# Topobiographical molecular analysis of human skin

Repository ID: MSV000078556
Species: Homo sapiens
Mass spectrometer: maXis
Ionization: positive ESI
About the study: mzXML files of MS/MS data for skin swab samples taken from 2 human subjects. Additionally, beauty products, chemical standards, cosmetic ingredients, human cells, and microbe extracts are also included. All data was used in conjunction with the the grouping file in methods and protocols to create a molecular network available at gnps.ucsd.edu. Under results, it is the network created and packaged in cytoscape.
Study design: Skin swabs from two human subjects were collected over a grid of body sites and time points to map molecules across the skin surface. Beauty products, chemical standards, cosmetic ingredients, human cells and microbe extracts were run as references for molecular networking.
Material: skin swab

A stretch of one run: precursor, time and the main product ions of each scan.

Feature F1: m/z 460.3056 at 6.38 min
363.3099:100 364.3110:28 195.1225:11 380.3512:10 133.0881:9 385.2850:8 106.0932:8 353.1381:8 177.1150:8 136.9853:7 458.3492:7 257.2481:7 113.9899:6 121.1023:6 107.0702:6 334.1447:6 365.3050:6 435.2321:6

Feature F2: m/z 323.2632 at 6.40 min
285.2803:100 247.2405:62 283.2657:61 266.2548:50 265.2532:35 307.2105:32 126.1041:26 181.1581:26 123.1169:25 185.1482:25 143.1056:21 177.1638:21 284.2639:21 111.1235:20 139.1120:20 169.1613:20 95.0865:19 133.1040:19

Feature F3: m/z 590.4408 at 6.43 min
573.4019:100 133.0835:91 574.4039:52 447.2503:38 291.2324:31 265.1657:27 335.2575:27 135.0744:25 177.1109:24 247.2185:24 255.1524:23 252.1286:22 368.1606:22 99.1122:21 121.0627:21 132.0944:20 178.1176:20 233.1695:20

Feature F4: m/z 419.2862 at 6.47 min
163.0732:100 395.9492:100 249.1448:92 300.0085:92 231.0584:88 313.1946:88 321.2076:88 339.1665:88 417.1816:88 141.1114:84 250.8391:84 341.9491:80 143.8189:76 301.1494:76 339.8824:76

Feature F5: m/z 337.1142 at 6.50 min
151.0973:100 255.1747:72 115.0516:69 252.0087:66 243.9007:59 297.9185:59 142.9362:47

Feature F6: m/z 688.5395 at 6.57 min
671.4922:100 481.9476:35 685.4961:35 672.4961:34 177.1114:31 309.1915:30 373.8741:30 174.0889:26 323.2451:26 661.7248:26 665.6328:26 408.9388:25 133.0836:23 674.4857:23 301.2720:19

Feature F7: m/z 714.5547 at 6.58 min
157.1219:100 215.1615:85 697.5076:30 273.2050:30 698.5087:27 117.0928:20 115.0751:19 216.1671:18 465.3333:17 331.2552:17 522.0207:16 423.0947:14 105.0289:13 146.0952:13 349.2497:12 232.1233:12 347.2820:12 386.3042:12

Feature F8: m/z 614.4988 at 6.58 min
597.4591:100 173.1537:95 231.1947:48 175.1332:31 233.1816:31 348.2773:24 598.4505:22 533.3422:20 115.1117:19 209.9441:17 291.2168:16 235.1744:16 277.0124:16 307.2487:16 337.1023:16 174.1595:15 354.7016:15 355.2222:15

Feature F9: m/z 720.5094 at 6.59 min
677.4405:100 716.5464:36 371.1918:35 382.6592:35 321.2288:32 175.1346:30 462.2591:30 107.0866:29 191.1612:29 276.9099:29 612.0767:29 718.7834:29

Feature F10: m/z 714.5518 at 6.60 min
157.1213:100 697.5114:34 215.1634:28 216.1686:23 274.2083:19 273.2061:19 158.1244:17 272.9113:16 698.5018:16 115.1113:15 389.2482:15 448.3421:14 677.4421:14 233.1759:14 280.7575:14 177.1081:13 265.1633:13 185.9416:12

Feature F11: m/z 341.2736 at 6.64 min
163.0769:100 164.0813:53 98.9876:42 325.1283:42 105.0314:40 163.1139:38 143.9955:35 204.8336:35 211.8903:35 227.8901:35

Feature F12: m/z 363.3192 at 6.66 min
195.1217:100 133.0862:80 164.0777:41 107.0694:33 163.0752:33 151.0936:26 134.0898:22 177.1091:21 297.2358:18 127.1488:14 165.0824:13 196.1256:13 135.0908:12 359.1902:12 288.9142:12 302.8180:12 111.1172:11 339.1898:11
